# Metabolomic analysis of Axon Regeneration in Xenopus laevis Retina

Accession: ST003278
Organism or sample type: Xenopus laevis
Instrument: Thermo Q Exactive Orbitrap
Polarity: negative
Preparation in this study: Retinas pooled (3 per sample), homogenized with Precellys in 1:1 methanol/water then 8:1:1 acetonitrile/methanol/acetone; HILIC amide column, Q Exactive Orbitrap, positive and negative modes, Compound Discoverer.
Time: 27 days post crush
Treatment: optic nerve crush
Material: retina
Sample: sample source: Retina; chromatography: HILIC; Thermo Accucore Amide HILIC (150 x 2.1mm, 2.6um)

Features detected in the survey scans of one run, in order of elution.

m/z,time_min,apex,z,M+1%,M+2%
196.8107,1.22,1.9e4,-,-,-
139.0009,1.22,1.9e4,-,-,-
129.9747,1.22,1.6e4,-,-,-
187.8420,1.22,1.5e4,-,-,-
182.8960,1.22,1.5e4,-,-,-
235.9259,1.22,1.4e4,-,-,-
255.7706,1.22,1.3e4,-,-,-
253.7726,1.22,1.2e4,-,-,-
247.8097,1.22,1.1e4,-,-,-
136.9088,1.22,1.1e4,-,-,-
248.8870,1.22,1.1e4,-,-,-
112.9865,1.22,1.0e4,-,-,-
146.9649,1.22,1.0e4,-,-,-
257.7678,1.22,8.5e3,-,-,-
128.8770,1.22,8.4e3,-,-,-
192.9283,1.22,8.0e3,-,-,-
179.8791,1.22,8.0e3,-,-,-
300.0967,1.22,7.9e3,-,-,-
328.1279,1.22,7.4e3,-,-,-
238.8580,1.22,7.1e3,-,-,-
326.8300,1.22,5.7e3,-,-,-
163.8460,1.22,5.7e3,-,-,-
123.9009,1.22,5.6e3,-,-,-
325.8332,1.22,5.4e3,-,-,-
240.8551,1.22,5.3e3,-,-,-
238.9315,1.22,5.1e3,-,-,-
188.9324,1.22,5.0e3,-,-,-
146.9073,1.22,5.0e3,-,-,-
168.8747,1.22,4.9e3,-,-,-
225.8970,1.22,4.5e3,-,-,-
249.8079,1.22,4.4e3,-,-,-
211.8304,1.22,4.4e3,-,-,-
210.8835,1.22,4.3e3,-,-,-
278.8284,1.22,4.2e3,-,-,-
265.8510,1.22,4.2e3,-,-,-
219.8172,1.22,4.2e3,-,-,-
278.7771,1.22,4.1e3,-,-,-
305.9632,1.22,3.6e3,-,-,-
498.7841,1.22,3.4e3,-,-,-
118.9296,1.22,3.2e3,-,-,-
